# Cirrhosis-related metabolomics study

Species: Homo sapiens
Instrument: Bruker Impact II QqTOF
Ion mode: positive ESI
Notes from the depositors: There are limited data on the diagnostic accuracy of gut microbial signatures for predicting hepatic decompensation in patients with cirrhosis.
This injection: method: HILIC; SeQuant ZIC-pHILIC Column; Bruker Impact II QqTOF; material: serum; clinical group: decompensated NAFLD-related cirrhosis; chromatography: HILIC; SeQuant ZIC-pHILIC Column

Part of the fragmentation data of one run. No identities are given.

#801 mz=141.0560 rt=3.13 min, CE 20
81.0695; 100 | 95.0852; 97

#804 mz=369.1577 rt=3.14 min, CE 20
185.0823; 100 | 186.0852; 10

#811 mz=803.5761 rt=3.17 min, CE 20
89.0598; 71 | 101.0604; 31 | 101.0958; 37 |
103.0759; 62 | 117.0916; 52 | 133.0859; 100 |
147.1017; 40 | 177.1128; 37 | 301.1165; 37 |
517.3382; 31

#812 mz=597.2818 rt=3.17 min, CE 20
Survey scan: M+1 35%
89.0602; 30 | 185.0820; 52 | 464.2826; 100 |
465.2826; 31 | 482.2965; 31 | 597.2895; 30

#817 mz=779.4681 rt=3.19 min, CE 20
87.0809; 30 | 89.0590; 100 | 101.0595; 26 |
101.0951; 30 | 103.0749; 52 | 133.0863; 63 |
147.1034; 36 | 464.2816; 25 | 482.2906; 22 |
517.3275; 27

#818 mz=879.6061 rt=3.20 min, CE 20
103.0748; 23 | 133.0870; 19 | 517.3289; 26 |
599.4963; 22 | 601.5164; 55 | 603.5341; 100 |
604.5386; 48 | 605.5533; 22 | 863.5689; 20

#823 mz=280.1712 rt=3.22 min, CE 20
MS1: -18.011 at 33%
81.0699; 16 | 85.0293; 15 | 95.0853; 29 |
123.0808; 100 | 141.0915; 14 | 151.0770; 19 |
169.0865; 24 | 187.0982; 17 | 227.1265; 42 |
245.1374; 15

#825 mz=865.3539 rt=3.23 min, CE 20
89.0592; 100 | 133.0869; 91

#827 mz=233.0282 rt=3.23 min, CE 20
110.0604; 61 | 152.0704; 100

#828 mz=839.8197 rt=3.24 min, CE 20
89.0597; 100 | 103.0746; 60 | 133.0854; 96 |
147.1020; 52

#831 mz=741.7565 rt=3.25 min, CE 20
87.0799; 17 | 89.0593; 100 | 103.0748; 41 |
133.0861; 48 | 147.1012; 19 | 177.1114; 16 |
191.1269; 16 | 464.2830; 19

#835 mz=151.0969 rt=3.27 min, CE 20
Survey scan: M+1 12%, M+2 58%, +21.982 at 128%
123.0810; 100

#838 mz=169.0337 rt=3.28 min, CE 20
67.0547; 20 | 79.0538; 33 | 89.0419; 19 |
89.0594; 100 | 95.0858; 49 | 123.0810; 26 |
125.0600; 20 | 129.0437; 17 | 151.0991; 27

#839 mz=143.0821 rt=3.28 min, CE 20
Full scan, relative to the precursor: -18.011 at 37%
98.0605; 59 | 126.0913; 100 | 143.0815; 72

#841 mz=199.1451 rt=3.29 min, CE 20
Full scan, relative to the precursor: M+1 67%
140.1071; 100

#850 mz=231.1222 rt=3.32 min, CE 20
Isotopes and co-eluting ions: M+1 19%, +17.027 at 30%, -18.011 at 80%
85.0285; 20 | 110.0606; 59 | 152.0712; 100 |
177.0918; 21

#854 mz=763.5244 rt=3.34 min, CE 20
87.0803; 20 | 89.0598; 100 | 103.0756; 52 |
117.0911; 24 | 133.0862; 47 | 147.1026; 37 |
191.1281; 23 | 500.3093; 23 | 517.3284; 23 |
533.3223; 29

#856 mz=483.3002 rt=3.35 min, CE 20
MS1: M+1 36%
127.1119; 100 | 464.2832; 61 | 465.2864; 19

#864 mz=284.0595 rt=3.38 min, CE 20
74.0061; 76 | 130.0502; 97 | 239.1301; 100 |
242.0491; 81

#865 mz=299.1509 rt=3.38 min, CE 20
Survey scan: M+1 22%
114.0666; 56 | 253.1429; 90 | 281.1373; 100 |
282.1417; 32 | 299.1481; 99

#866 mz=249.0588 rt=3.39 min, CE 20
110.0606; 23 | 117.0709; 18 | 131.0859; 14 |
137.0603; 15 | 152.0711; 100 | 159.0805; 16 |
177.0908; 39 | 195.1031; 28 | 213.1115; 29 |
232.0282; 52

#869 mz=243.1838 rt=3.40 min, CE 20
79.0539; 17 | 95.0853; 55 | 100.0760; 18 |
113.0592; 15 | 123.0811; 100 | 141.0917; 14 |
151.0749; 40 | 185.0818; 17 | 187.0976; 17 |
227.1284; 15

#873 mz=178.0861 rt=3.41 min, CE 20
114.0911; 47 | 118.0666; 100

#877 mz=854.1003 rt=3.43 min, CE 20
89.0593; 90 | 103.0750; 94 | 133.0861; 77 |
191.1274; 47 | 575.5045; 100 | 576.5065; 58 |
577.5156; 72

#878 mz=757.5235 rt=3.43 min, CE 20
73.0647; 29 | 87.0437; 34 | 89.0600; 100 |
101.0598; 29 | 103.0757; 88 | 133.0871; 98 |
147.1031; 59 | 177.1148; 34 | 191.1291; 35 |
205.1445; 30

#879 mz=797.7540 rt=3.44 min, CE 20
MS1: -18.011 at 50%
89.0595; 100 | 103.0755; 63 | 117.0903; 38 |
133.0864; 76 | 147.1018; 40 | 177.1120; 43 |
205.1423; 30 | 301.1172; 49

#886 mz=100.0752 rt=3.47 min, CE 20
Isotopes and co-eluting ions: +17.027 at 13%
100.0763; 100

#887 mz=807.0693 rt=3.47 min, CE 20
89.0600; 74 | 103.0755; 60 | 133.0867; 100 |
147.1024; 51 | 159.1386; 37 | 177.1134; 44 |
191.1268; 34

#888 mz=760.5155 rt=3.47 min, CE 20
89.0597; 100 | 101.0598; 28 | 103.0757; 49 |
133.0864; 89 | 147.1014; 69 | 177.1124; 27 |
191.1268; 28 | 482.2953; 31 | 516.3022; 28 |
533.3258; 29

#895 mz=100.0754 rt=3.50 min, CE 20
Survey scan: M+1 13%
100.0756; 100

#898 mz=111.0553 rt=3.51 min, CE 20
111.0566; 100

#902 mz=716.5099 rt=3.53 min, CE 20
87.0438; 30 | 89.0594; 100 | 103.0760; 55 |
133.0868; 77 | 147.1019; 44 | 177.1119; 37 |
191.1275; 33 | 220.0591; 34

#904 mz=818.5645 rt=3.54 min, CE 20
89.0598; 100 | 103.0754; 48 | 133.0860; 60 |
147.1015; 31 | 191.1294; 28 | 299.1379; 37

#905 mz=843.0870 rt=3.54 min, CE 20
89.0592; 85 | 103.0750; 44 | 129.0922; 36 |
133.0865; 100 | 191.1285; 39

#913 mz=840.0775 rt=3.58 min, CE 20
89.0599; 100 | 103.0760; 61 | 133.0863; 57

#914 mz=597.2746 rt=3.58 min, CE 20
464.2859; 100 | 465.2870; 27 | 466.2845; 12 |
482.2981; 16 | 500.3069; 13 | 517.3317; 11

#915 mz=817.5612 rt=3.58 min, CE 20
89.0596; 100 | 103.0755; 92 | 133.0863; 59 |
147.1029; 47 | 191.1273; 33 | 299.1376; 39 |
585.2726; 65

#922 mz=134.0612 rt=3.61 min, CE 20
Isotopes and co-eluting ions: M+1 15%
86.0963; 41 | 134.0604; 100

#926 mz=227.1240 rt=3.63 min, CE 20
67.0542; 39 | 81.0693; 52 | 89.0386; 42 |
95.0859; 87 | 123.0816; 100 | 167.0721; 41

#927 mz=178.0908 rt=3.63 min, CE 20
86.0601; 48 | 114.0914; 100 | 118.0660; 81

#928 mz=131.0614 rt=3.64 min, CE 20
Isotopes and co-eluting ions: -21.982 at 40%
86.0959; 100 | 131.0611; 90

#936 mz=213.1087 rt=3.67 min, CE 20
134.0610; 56 | 177.0917; 100

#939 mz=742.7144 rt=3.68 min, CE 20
89.0598; 100 | 103.0754; 58 | 133.0861; 62 |
145.1233; 20 | 147.1019; 57 | 177.1135; 25 |
191.1280; 27 | 249.0540; 17

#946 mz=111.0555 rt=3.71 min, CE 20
111.0561; 100

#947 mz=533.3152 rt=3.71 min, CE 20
337.2527; 15 | 462.2672; 100 | 463.2693; 24 |
464.2710; 7 | 480.2783; 35 | 481.2798; 10 |
498.2887; 38 | 499.2910; 11 | 516.2996; 53 |
517.3024; 18

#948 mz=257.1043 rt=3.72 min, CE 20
130.0507; 28 | 135.0806; 27 | 195.1004; 35 |
211.0978; 100 | 239.0926; 58 | 257.1035; 70

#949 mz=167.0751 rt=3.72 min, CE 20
75.0442; 59 | 79.0542; 78 | 85.0641; 100 |
89.0598; 83

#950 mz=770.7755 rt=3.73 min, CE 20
89.0592; 100 | 101.0592; 31 | 103.0754; 58 |
117.0918; 23 | 133.0865; 71 | 147.1015; 47 |
161.1165; 23 | 177.1147; 26 | 191.1277; 30 |
271.1669; 51

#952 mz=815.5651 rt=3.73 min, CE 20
89.0593; 85 | 101.0592; 32 | 101.0957; 36 |
103.0758; 51 | 133.0860; 100 | 147.1030; 43 |
177.1114; 38 | 299.1398; 52 | 585.2699; 55

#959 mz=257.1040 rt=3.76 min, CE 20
89.0598; 28 | 130.0506; 45 | 211.0972; 100 |
239.0925; 53 | 257.1043; 57

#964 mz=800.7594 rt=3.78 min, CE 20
87.0813; 26 | 89.0597; 100 | 103.0759; 57 |
115.1114; 26 | 133.0863; 83 | 145.1227; 33 |
147.1025; 50 | 191.1299; 27 | 205.1442; 30

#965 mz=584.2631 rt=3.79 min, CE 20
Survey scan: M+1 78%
286.1301; 36 | 299.1396; 99 | 300.1417; 26 |
582.2463; 17 | 584.2632; 100

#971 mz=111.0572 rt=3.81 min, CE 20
83.0605; 45 | 111.0556; 100

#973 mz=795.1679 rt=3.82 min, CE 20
73.0647; 20 | 89.0598; 100 | 101.0603; 25 |
103.0751; 46 | 133.0861; 76 | 147.1019; 50 |
177.1125; 23 | 191.1269; 21

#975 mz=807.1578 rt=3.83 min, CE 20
87.0433; 33 | 89.0601; 100 | 103.0753; 60 |
133.0871; 70 | 147.1019; 58 | 177.1129; 31 |
191.1287; 27

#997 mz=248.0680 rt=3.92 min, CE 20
107.0861; 7 | 110.0602; 26 | 134.0603; 100 |
135.0638; 9 | 149.0974; 8 | 152.0711; 68 |
177.0913; 24 | 195.1012; 15 | 213.1124; 11 |
232.0273; 31

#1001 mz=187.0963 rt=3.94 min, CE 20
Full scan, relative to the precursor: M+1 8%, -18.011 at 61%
81.0704; 34 | 98.0596; 44 | 126.0925; 100 |
129.0670; 40 | 185.0832; 58

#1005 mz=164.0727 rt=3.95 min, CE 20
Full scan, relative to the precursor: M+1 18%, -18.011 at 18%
100.0759; 100

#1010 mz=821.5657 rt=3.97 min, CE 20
89.0596; 100 | 103.0756; 52 | 117.0910; 27 |
133.0865; 54 | 147.1025; 30 | 177.1131; 29 |
191.1273; 39

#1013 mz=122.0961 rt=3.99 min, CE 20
122.0956; 100

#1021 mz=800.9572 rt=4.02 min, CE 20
87.0800; 17 | 89.0599; 100 | 103.0754; 45 |
131.1071; 17 | 133.0861; 63 | 147.1026; 53 |
177.1126; 21 | 191.1281; 23

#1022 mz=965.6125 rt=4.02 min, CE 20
450.3207; 26 | 462.2672; 32 | 480.2761; 48 |
498.2905; 93 | 499.2875; 33 | 516.3018; 100 |
517.3017; 37 | 965.6145; 89

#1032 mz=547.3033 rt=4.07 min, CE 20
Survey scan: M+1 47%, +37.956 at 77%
414.3018; 100 | 415.3005; 20 | 432.3098; 42 |
449.3391; 12

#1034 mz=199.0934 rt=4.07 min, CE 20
70.0649; 52 | 93.0703; 100 | 135.0801; 49

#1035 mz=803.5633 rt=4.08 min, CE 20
73.0644; 27 | 89.0595; 74 | 101.0600; 36 |
103.0753; 89 | 117.0906; 36 | 129.0922; 27 |
133.0865; 100 | 147.1024; 47 | 177.1114; 29 |
191.1270; 37

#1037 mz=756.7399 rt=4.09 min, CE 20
87.0797; 21 | 89.0597; 100 | 103.0753; 52 |
117.0910; 26 | 133.0863; 64 | 147.1017; 40 |
177.1125; 44 | 184.0734; 27 | 191.1278; 26 |
205.1440; 19

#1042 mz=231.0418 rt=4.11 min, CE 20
89.0387; 100 | 93.0700; 34 | 110.0600; 46 |
134.0601; 75 | 135.0809; 39 | 145.0640; 23 |
152.0716; 64 | 153.0917; 23 | 185.0825; 79 |
199.0963; 44

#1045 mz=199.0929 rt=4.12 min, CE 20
93.0694; 100 | 183.0668; 98

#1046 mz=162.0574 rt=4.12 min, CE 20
100.0760; 70 | 117.0373; 100

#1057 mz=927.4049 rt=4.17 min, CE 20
89.0604; 17 | 450.3230; 57 | 451.3247; 20 |
467.3487; 100 | 468.3531; 34 | 547.3076; 16 |
680.3535; 39 | 681.3641; 19 | 697.3812; 18

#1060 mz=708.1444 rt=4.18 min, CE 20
89.0596; 48 | 133.0859; 36 | 134.0604; 57 |
151.0874; 66 | 231.0434; 31 | 248.0691; 100 |
257.1011; 62 | 257.1496; 24 | 461.0776; 32 |
478.1085; 34

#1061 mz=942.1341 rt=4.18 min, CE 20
89.0598; 94 | 248.0719; 99 | 450.3210; 83 |
478.1070; 100

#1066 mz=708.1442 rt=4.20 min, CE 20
89.0598; 43 | 103.0753; 26 | 133.0864; 34 |
134.0601; 54 | 151.0867; 62 | 231.0424; 44 |
248.0689; 100 | 257.1036; 59 | 461.0801; 31 |
478.1061; 44

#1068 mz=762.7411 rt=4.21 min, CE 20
87.0797; 24 | 89.0600; 100 | 101.0953; 32 |
103.0751; 62 | 117.0912; 26 | 133.0864; 68 |
147.1014; 43 | 177.1116; 46 | 191.1281; 38 |
432.3095; 40

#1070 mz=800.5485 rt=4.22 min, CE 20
87.0805; 20 | 89.0596; 100 | 101.0600; 24 |
103.0756; 60 | 117.0920; 22 | 133.0868; 59 |
147.1026; 32 | 161.1164; 18 | 177.1139; 31 |
191.1301; 19

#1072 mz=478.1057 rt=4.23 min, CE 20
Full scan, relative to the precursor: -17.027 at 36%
134.0604; 100 | 135.0650; 6 | 151.0867; 48 |
152.0894; 6 | 231.0425; 15 | 248.0693; 16 |
255.1589; 6

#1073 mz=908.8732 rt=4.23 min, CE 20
89.0602; 91 | 103.0757; 73 | 133.0858; 100 |
450.3195; 94

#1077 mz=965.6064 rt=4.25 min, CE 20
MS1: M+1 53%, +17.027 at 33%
432.3098; 17 | 450.3206; 19 | 462.2690; 15 |
480.2781; 41 | 498.2901; 79 | 499.2908; 22 |
516.2984; 100 | 517.3018; 34 | 518.3039; 14 |
965.6133; 84

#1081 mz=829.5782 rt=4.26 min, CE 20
89.0592; 100 | 101.0596; 36 | 103.0752; 40 |
133.0857; 61 | 147.1009; 35 | 177.1133; 28 |
191.1277; 33

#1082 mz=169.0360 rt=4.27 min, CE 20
88.0339; 29 | 105.0372; 100

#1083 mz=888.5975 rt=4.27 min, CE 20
89.0599; 100 | 133.0866; 80 | 147.1019; 51

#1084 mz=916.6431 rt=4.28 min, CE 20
89.0589; 14 | 432.3116; 34 | 450.3210; 100 |
451.3262; 41 | 467.3508; 32 | 899.6323; 49 |
900.6356; 27 | 916.6532; 13

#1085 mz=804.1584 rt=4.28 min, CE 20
87.0803; 25 | 89.0592; 100 | 103.0760; 97 |
133.0861; 45 | 147.1025; 38 | 159.1373; 30 |
177.1111; 27 | 191.1272; 26

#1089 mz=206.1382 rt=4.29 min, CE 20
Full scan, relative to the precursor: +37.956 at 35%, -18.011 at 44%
76.0759; 100

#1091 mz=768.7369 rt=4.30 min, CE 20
87.0437; 27 | 89.0604; 100 | 101.0589; 33 |
103.0750; 47 | 117.0911; 34 | 133.0861; 85 |
147.1013; 70 | 177.1125; 37 | 191.1300; 35

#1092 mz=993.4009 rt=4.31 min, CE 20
450.3189; 9 | 533.3259; 100 | 534.3290; 30 |
535.3250; 11 | 763.3618; 19 | 764.3580; 9

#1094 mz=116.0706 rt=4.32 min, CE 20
72.0804; 100

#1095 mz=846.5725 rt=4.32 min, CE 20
89.0599; 100 | 101.0586; 43 | 103.0764; 62 |
133.0859; 95 | 147.1026; 42

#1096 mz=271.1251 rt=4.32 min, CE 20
84.0440; 9 | 130.0499; 16 | 183.0676; 6 |
184.0757; 7 | 225.1128; 100 | 226.1169; 14 |
253.1080; 80 | 254.1091; 10

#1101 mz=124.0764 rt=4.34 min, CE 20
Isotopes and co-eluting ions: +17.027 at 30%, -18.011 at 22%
96.0444; 100 | 124.0766; 71

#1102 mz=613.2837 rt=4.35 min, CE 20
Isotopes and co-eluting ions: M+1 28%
89.0594; 49 | 462.2681; 100 | 480.2804; 52 |
498.2912; 88 | 533.3298; 45 | 613.2838; 72

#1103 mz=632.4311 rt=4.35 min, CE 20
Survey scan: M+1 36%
89.0592; 12 | 133.0868; 12 | 183.1129; 100 |
184.0613; 74 | 184.1164; 12

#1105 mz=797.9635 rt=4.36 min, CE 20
87.0808; 28 | 89.0597; 100 | 101.0588; 27 |
103.0755; 43 | 117.0925; 24 | 129.0901; 21 |
133.0869; 50 | 147.1012; 40 | 177.1127; 30 |
191.1273; 30

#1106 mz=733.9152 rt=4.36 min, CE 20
89.0601; 100 | 101.0591; 21 | 103.0755; 34 |
115.1120; 17 | 133.0869; 75 | 147.1024; 49 |
177.1134; 23 | 191.1294; 21 | 432.3135; 24

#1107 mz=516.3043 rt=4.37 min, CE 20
104.1080; 73 | 184.0742; 96 | 462.2691; 99 |
464.2858; 100

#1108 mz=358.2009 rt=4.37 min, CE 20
87.0437; 38 | 89.0597; 43 | 103.0400; 65 |
133.0866; 39 | 341.1794; 100

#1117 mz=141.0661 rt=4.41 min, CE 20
141.0668; 100

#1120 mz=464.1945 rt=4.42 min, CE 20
76.0394; 4 | 288.1588; 12 | 321.2558; 4 |
339.2689; 12 | 414.3004; 100 | 415.3044; 9 |
432.3097; 46 | 433.3166; 6 | 450.3203; 30 |
464.1918; 10

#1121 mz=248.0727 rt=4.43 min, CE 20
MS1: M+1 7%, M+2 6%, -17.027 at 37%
106.0651; 1 | 132.0452; 1 | 134.0607; 100 |
135.0637; 9 | 137.0598; 1 | 177.0895; 1

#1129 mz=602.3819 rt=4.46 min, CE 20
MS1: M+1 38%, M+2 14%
136.0400; 4 | 153.0665; 100 | 154.0700; 8
